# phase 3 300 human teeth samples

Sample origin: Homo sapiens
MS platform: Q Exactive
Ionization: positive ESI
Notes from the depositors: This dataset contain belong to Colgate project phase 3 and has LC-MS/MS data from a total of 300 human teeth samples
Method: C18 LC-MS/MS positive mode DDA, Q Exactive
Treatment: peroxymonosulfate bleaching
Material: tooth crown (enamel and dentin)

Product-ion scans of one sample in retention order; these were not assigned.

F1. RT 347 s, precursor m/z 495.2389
'71.0496','2.5'; '86.0967','2.4'; '104.1072','19.4'; '125.0962','3.7'; '184.0741','25.1'; '185.0757','2.2'; '191.0706','6.4'; '193.0866','100.0'; '194.0898','51.4'; '195.0924','6.0'; '219.1015','4.9'; '233.1177','4.0'; '259.0973','5.6'; '259.1333','8.0'; '260.0996','8.5'; '260.1371','10.3'; '261.1016','2.0'; '263.1278','11.1'; '325.1406','2.0'; '425.1973','7.2'; '426.1995','43.5'; '427.2020','13.6'

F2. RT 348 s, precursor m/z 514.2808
'51.9396','3.2'; '84.0736','3.8'; '191.0706','24.3'; '193.0865','100.0'; '194.0898','4.9'; '219.1025','11.1'; '233.1175','22.0'; '261.1127','5.8'; '263.1281','53.5'; '294.0083','3.9'; '399.2156','6.2'

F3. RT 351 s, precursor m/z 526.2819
'71.0495','8.3'; '94.9419','2.6'; '181.0867','4.0'; '193.0863','27.0'; '215.0712','2.9'; '219.1019','3.8'; '238.0818','3.1'; '255.1013','7.4'; '337.1072','9.0'; '357.1479','12.6'; '359.7226','3.3'; '379.1544','100.0'; '380.1576','12.2'; '421.2004','40.2'; '422.2075','6.9'; '466.7228','3.8'

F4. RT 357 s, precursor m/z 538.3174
'71.9524','4.0'; '97.8828','4.6'; '146.9547','4.9'; '193.0866','40.9'; '327.1601','8.1'; '354.1823','14.7'; '409.1288','13.1'; '495.2382','100.0'; '496.2394','11.7'

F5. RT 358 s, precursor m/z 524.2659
'71.0495','8.5'; '111.0805','4.3'; '193.0863','5.8'; '295.0960','4.9'; '331.1333','6.1'; '332.1350','4.7'; '335.0913','20.0'; '335.1269','4.3'; '336.0945','9.1'; '337.1436','10.6'; '349.1437','4.9'; '353.1023','100.0'; '354.1063','31.6'; '359.1277','21.8'; '360.1316','7.7'; '377.1388','35.0'; '378.1413','15.5'; '391.1900','10.0'; '419.1841','15.6'; '420.1895','12.5'; '437.1976','4.2'; '495.2356','6.1'

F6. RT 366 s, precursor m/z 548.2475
'70.0116','2.5'; '77.9317','3.6'; '85.9809','3.1'; '149.0969','3.8'; '177.0912','14.7'; '219.8390','3.2'; '298.1461','3.8'; '325.1799','100.0'; '326.1834','12.7'; '484.2146','3.3'

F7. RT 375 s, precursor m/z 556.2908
'71.0496','3.7'; '89.0597','2.9'; '133.0860','3.1'; '243.1015','8.8'; '258.1606','2.5'; '271.0967','15.0'; '272.0989','5.1'; '275.1269','6.1'; '285.1488','100.0'; '286.1526','39.6'; '287.1549','3.7'; '313.1402','2.3'; '317.1750','7.7'; '318.1819','4.0'; '331.1169','3.7'; '332.1201','2.1'; '332.2565','2.0'

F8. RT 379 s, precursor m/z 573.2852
'76.0350','3.5'; '163.1121','11.0'; '205.0859','16.3'; '238.9822','4.2'; '244.8212','5.1'; '353.1377','15.1'; '363.1223','14.9'; '380.1251','60.3'; '380.1672','5.5'; '381.1323','100.0'; '381.1735','8.3'; '382.1374','6.9'; '395.1866','17.2'; '405.1657','5.5'; '423.1806','68.9'; '533.9261','5.3'

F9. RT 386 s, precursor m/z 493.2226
'71.0494','3.0'; '97.0648','2.4'; '101.0598','3.5'; '107.9671','3.1'; '163.0753','2.0'; '209.0816','2.4'; '316.1632','4.2'; '379.1189','9.0'; '380.1262','5.6'; '381.1328','7.0'; '394.1417','3.5'; '395.1463','9.8'; '405.1683','2.7'; '407.1501','3.4'; '408.1553','2.7'; '422.1726','24.8'; '423.1805','100.0'; '424.1845','14.9'; '450.2069','2.9'; '451.2098','2.7'

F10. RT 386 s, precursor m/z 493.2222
'71.0495','3.5'; '163.0751','4.1'; '328.1677','2.6'; '379.1188','6.4'; '380.1247','7.4'; '381.1316','7.4'; '382.1374','2.8'; '394.1397','4.2'; '395.1466','11.8'; '396.1517','3.7'; '405.1683','2.6'; '407.1474','2.7'; '408.1550','2.8'; '422.1730','23.2'; '423.1801','100.0'; '424.1841','50.0'; '425.1866','5.1'

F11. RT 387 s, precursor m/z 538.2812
'61.0041','3.8'; '65.0448','3.5'; '74.0971','4.0'; '76.0697','4.8'; '154.8605','4.9'; '224.9379','4.8'; '285.1131','5.7'; '315.1614','5.1'; '318.3779','4.9'; '328.1637','5.7'; '334.3010','4.4'; '392.8299','4.5'; '422.1715','12.2'; '423.1775','62.7'; '424.1836','100.0'; '425.1886','36.7'; '452.7043','5.0'; '467.2167','5.0'

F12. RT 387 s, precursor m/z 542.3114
'51.0810','4.2'; '90.9385','5.3'; '105.0699','25.8'; '175.0758','7.7'; '199.1127','16.3'; '203.0698','6.9'; '203.1068','7.8'; '208.0224','6.7'; '212.0828','7.9'; '227.1070','100.0'; '228.1104','10.3'; '235.0607','37.6'; '245.1168','11.9'; '251.1305','6.0'; '263.0923','14.3'; '277.1075','49.0'; '289.1399','6.0'; '305.1407','7.2'; '426.1894','17.6'; '437.1919','6.8'

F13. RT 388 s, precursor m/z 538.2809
'71.0495','2.3'; '380.1244','2.0'; '395.1421','3.0'; '396.1523','4.0'; '422.1726','5.0'; '423.1783','48.7'; '424.1837','100.0'; '425.1868','35.2'; '426.1879','3.1'

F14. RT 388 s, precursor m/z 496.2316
'71.0494','3.3'; '105.0701','2.8'; '163.0754','2.6'; '227.1065','3.7'; '235.0603','3.0'; '247.0957','3.1'; '263.0910','3.2'; '277.1074','2.6'; '315.1252','2.1'; '327.1565','2.4'; '382.1327','5.7'; '383.1400','4.2'; '395.1451','4.9'; '396.1490','11.3'; '397.1532','11.4'; '398.1577','2.5'; '409.1559','3.6'; '423.1789','11.6'; '424.1808','48.0'; '425.1866','100.0'; '426.1886','23.5'

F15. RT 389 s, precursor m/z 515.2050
'50.9474','4.4'; '75.0905','4.2'; '80.1066','4.5'; '183.8316','5.8'; '250.1453','5.4'; '373.1025','11.0'; '398.2607','4.9'; '398.4801','5.4'; '444.1548','100.0'; '445.1588','47.8'

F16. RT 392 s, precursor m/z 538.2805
'86.9931','5.5'; '219.2171','6.6'; '235.0967','16.9'; '245.0809','45.0'; '268.9774','6.3'; '277.1071','26.0'; '298.1351','6.2'; '422.1710','18.6'; '423.1795','45.4'; '424.1865','7.7'; '450.2039','100.0'; '451.2120','43.6'; '493.2245','8.3'

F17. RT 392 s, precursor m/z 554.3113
'165.0921','6.0'; '261.0763','9.1'; '271.1326','4.3'; '273.1118','10.3'; '285.1120','42.0'; '286.1144','5.4'; '287.0916','5.4'; '287.1644','100.0'; '288.1681','12.0'; '299.1639','6.2'; '301.1074','25.9'; '302.1148','55.8'; '303.1228','80.9'; '304.1254','6.5'; '315.1599','28.8'; '327.1593','61.0'; '328.1627','10.8'; '341.1756','11.3'; '344.1636','8.2'; '345.1696','7.2'; '396.4589','4.3'; '443.8945','5.4'

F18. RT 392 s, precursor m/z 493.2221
'95.0856','3.2'; '97.0649','3.7'; '163.0757','10.5'; '165.0907','4.0'; '177.0914','10.5'; '354.1454','4.5'; '355.1505','5.2'; '363.1571','3.3'; '395.1478','4.2'; '407.1475','7.4'; '408.1552','7.2'; '422.1715','23.1'; '423.1774','35.4'; '424.1830','15.6'; '427.9894','4.0'; '432.1960','5.6'; '435.1806','12.7'; '436.1851','4.9'; '437.1903','3.6'; '450.2045','100.0'; '451.2094','87.4'; '452.2137','22.9'

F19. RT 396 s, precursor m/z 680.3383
'83.0492','9.1'; '193.0875','15.9'; '247.0970','29.2'; '247.1347','9.7'; '261.1139','5.6'; '261.1488','16.7'; '273.1130','8.3'; '283.1678','7.1'; '287.1651','8.3'; '289.1438','100.0'; '290.1469','7.6'; '299.1641','28.7'; '301.1097','6.9'; '315.1581','7.1'; '325.2150','4.6'; '327.1601','6.6'; '341.2117','43.6'; '342.2151','6.1'; '343.1547','24.6'; '357.1715','6.1'; '369.2061','8.6'; '385.2020','11.6'

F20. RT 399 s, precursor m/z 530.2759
'177.0914','49.2'; '178.0943','2.3'; '191.1071','13.2'; '219.1020','100.0'; '219.1345','13.0'; '220.1053','7.3'; '247.1331','25.0'; '248.1366','3.7'; '261.1132','4.6'; '289.1443','3.1'

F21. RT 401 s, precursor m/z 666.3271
'83.0495','19.7'; '169.0862','14.9'; '191.0703','50.5'; '247.0976','9.0'; '259.1335','15.1'; '261.1490','9.0'; '287.1279','47.8'; '288.1314','19.4'; '289.1436','28.0'; '297.1498','14.4'; '300.1366','10.0'; '301.1435','100.0'; '302.1480','21.0'; '303.1596','47.3'; '304.1628','15.5'; '313.1437','91.7'; '314.1464','31.0'; '329.1389','18.1'; '355.1903','69.8'; '356.1939','24.0'; '371.1829','15.8'; '383.1853','13.9'

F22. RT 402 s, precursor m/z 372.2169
'299.1287','2.6'; '300.1315','11.2'; '300.1678','2.4'; '301.1346','2.7'; '310.1522','4.9'; '313.1387','2.3'; '327.1594','11.4'; '328.1629','100.0'; '329.1656','24.5'

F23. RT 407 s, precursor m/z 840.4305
'177.0914','44.4'; '178.0940','2.9'; '191.1069','5.6'; '193.0861','3.9'; '219.1023','8.7'; '219.1382','100.0'; '220.1414','9.2'; '247.0977','5.9'; '247.1331','72.2'; '248.1361','4.3'; '261.1131','4.1'; '261.1481','6.1'; '289.1436','51.3'; '290.1465','4.1'; '327.1206','2.2'; '327.1595','41.7'; '328.1625','3.6'

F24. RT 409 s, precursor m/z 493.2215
'71.0495','2.9'; '82.0735','3.5'; '91.8882','4.9'; '92.9986','2.9'; '163.0752','3.6'; '381.1328','5.6'; '394.1429','5.0'; '395.1483','11.0'; '422.1726','23.6'; '423.1808','100.0'; '424.1853','13.8'

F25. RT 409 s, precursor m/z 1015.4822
'95.0703','4.4'; '125.1559','4.1'; '211.2483','4.6'; '293.1963','4.2'; '354.1439','21.4'; '355.1458','4.5'; '473.8729','4.2'; '519.2368','100.0'; '520.2394','37.5'; '552.5774','4.7'; '620.0244','4.3'; '737.0646','4.8'

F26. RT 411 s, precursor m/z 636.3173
'163.0749','11.7'; '189.0914','12.9'; '191.0708','14.6'; '209.0813','25.9'; '217.0866','19.1'; '217.1221','18.3'; '231.1387','20.5'; '241.1223','29.6'; '245.0805','11.3'; '245.1181','40.9'; '246.1245','13.7'; '247.0972','12.8'; '247.1335','10.3'; '259.1332','100.0'; '273.1119','19.6'; '273.1466','8.4'; '287.1278','98.8'; '287.1623','20.2'; '288.1358','8.6'; '288.1717','31.3'; '289.1436','18.7'; '289.1772','7.9'

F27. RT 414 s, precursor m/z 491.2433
'233.7746','3.7'; '239.9593','3.9'; '295.9980','3.4'; '351.6736','4.0'; '420.1569','8.2'; '421.1548','4.6'; '433.1688','6.7'; '448.1884','15.8'; '463.2027','16.5'; '473.2326','9.8'; '476.2208','6.7'; '491.2438','100.0'

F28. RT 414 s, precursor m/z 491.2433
'54.0758','4.5'; '79.0648','5.8'; '91.8901','6.3'; '307.9298','6.0'; '331.3756','6.5'; '354.9027','7.4'; '420.1580','9.1'; '421.1508','7.6'; '448.1885','11.9'; '449.1907','9.4'; '463.2117','17.6'; '473.2292','7.3'; '476.2221','9.2'; '477.2297','7.3'; '491.2436','100.0'

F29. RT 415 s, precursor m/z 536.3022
'53.0528','3.3'; '281.1454','4.0'; '292.8209','3.5'; '296.3376','4.5'; '395.2558','4.1'; '408.1114','3.7'; '464.2106','4.9'; '491.2398','10.1'; '492.1757','6.3'; '492.2469','100.0'; '493.2511','38.9'

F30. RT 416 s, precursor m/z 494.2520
'57.9382','4.4'; '115.8604','5.2'; '193.0490','5.7'; '195.0557','6.1'; '423.1786','12.5'; '424.1845','9.7'; '437.2239','6.4'; '447.1873','6.9'; '447.2424','8.0'; '450.2385','6.6'; '452.2053','10.8'; '452.7145','6.6'; '464.2140','9.2'; '465.2142','97.6'; '466.2158','29.7'; '475.2388','23.4'; '476.2428','7.3'; '478.2265','39.6'; '479.2284','12.6'; '494.2525','100.0'

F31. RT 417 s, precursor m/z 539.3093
'235.0972','2.2'; '464.2163','2.1'; '465.2141','9.3'; '475.2397','2.0'; '478.2277','2.2'; '492.2473','13.5'; '493.2496','100.0'; '494.2534','26.4'

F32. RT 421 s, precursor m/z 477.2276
'87.0245','3.4'; '139.1094','4.1'; '329.3973','3.9'; '380.4229','3.8'; '397.4190','4.7'; '449.1932','43.9'; '450.1981','6.4'; '452.3196','4.0'; '459.2194','9.0'; '462.2049','10.2'; '477.2279','100.0'

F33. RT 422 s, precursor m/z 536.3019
'97.0653','2.5'; '269.7986','2.2'; '321.1812','7.3'; '367.8249','2.7'; '395.2576','3.1'; '464.2117','10.5'; '465.2145','4.4'; '474.2388','4.9'; '477.2216','3.5'; '491.2436','6.6'; '492.2469','100.0'; '493.2502','46.7'; '494.2565','3.4'

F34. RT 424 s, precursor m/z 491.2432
'118.8462','5.5'; '389.1416','6.7'; '463.2071','33.3'; '469.9870','7.7'; '473.2343','8.4'; '476.2189','9.5'; '491.2418','100.0'

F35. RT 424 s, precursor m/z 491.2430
'277.1533','5.8'; '463.2071','31.6'; '464.2141','16.6'; '465.2207','8.9'; '473.2325','10.8'; '474.2324','5.5'; '476.2199','11.5'; '491.2426','100.0'

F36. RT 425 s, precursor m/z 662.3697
'84.8983','2.4'; '97.9842','2.6'; '183.1322','2.5'; '193.0866','7.5'; '247.0961','13.1'; '261.1116','4.1'; '261.1493','6.7'; '283.1331','3.7'; '289.1434','38.1'; '290.1482','3.4'; '309.1884','2.6'; '325.1800','100.0'; '326.1833','9.2'; '339.1960','13.5'; '367.1894','11.2'; '367.2283','73.0'; '368.2326','7.7'; '395.2233','15.1'; '396.2249','3.4'; '461.8019','2.8'; '506.0453','3.1'; '656.3802','2.8'

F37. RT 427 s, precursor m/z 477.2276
'58.9124','3.7'; '75.9777','3.8'; '84.0347','4.3'; '172.7880','4.4'; '269.0101','4.8'; '298.2657','5.4'; '331.9953','5.4'; '434.2098','6.8'; '449.1906','25.8'; '459.2169','13.9'; '462.2018','11.9'; '477.2281','100.0'

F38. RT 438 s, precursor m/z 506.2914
'97.0653','2.8'; '107.9669','2.4'; '109.0650','2.5'; '113.0605','2.1'; '123.0812','4.6'; '139.1128','2.1'; '260.0867','2.9'; '356.7976','2.5'; '356.9890','2.4'; '406.3435','3.4'; '447.2153','11.1'; '457.2421','2.9'; '475.2485','100.0'; '476.2511','24.2'

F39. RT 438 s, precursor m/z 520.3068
'448.2166','10.4'; '449.2233','3.1'; '458.2420','2.3'; '461.2280','3.4'; '475.2476','7.0'; '476.2519','100.0'; '477.2553','41.4'; '478.2581','4.5'

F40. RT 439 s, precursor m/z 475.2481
'50.0810','5.2'; '70.9757','5.8'; '113.8577','6.8'; '151.0753','7.1'; '179.0697','7.6'; '193.0503','14.9'; '194.0537','7.3'; '233.8706','6.7'; '254.1288','8.0'; '434.1993','7.6'; '443.2185','8.3'; '448.2165','100.0'; '449.2208','37.4'; '458.2412','31.2'; '459.2422','13.9'; '461.2276','45.6'

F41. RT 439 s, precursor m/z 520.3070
'63.0651','2.0'; '69.0391','2.3'; '78.9020','2.4'; '230.0738','2.5'; '243.9642','2.7'; '432.6997','3.0'; '448.2180','12.6'; '475.2477','8.7'; '476.2518','100.0'; '477.2550','42.2'; '478.2287','4.6'

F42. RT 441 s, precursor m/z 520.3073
'57.0599','4.8'; '125.8913','6.7'; '183.7808','7.4'; '233.2772','6.8'; '309.0176','9.0'; '449.1951','16.9'; '476.2534','22.5'; '477.2269','100.0'; '478.2291','17.9'

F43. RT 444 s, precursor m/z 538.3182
'53.0229','3.5'; '149.0956','5.5'; '151.1893','3.9'; '177.0915','100.0'; '178.0941','6.9'; '243.1021','15.7'; '273.1121','11.0'; '283.1313','4.3'; '283.2637','5.5'; '287.1645','48.0'; '288.1669','4.7'; '299.1646','33.4'; '301.1434','21.2'; '475.2444','5.0'

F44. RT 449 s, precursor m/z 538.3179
'97.0752','4.0'; '98.9022','4.0'; '177.0305','4.4'; '177.0913','17.3'; '245.1174','10.2'; '273.1124','57.5'; '274.1162','4.7'; '283.2631','5.6'; '287.1645','100.0'; '288.1674','9.0'; '299.1651','7.5'; '301.1065','11.8'; '302.1152','36.7'; '303.1146','6.0'; '315.1592','10.3'
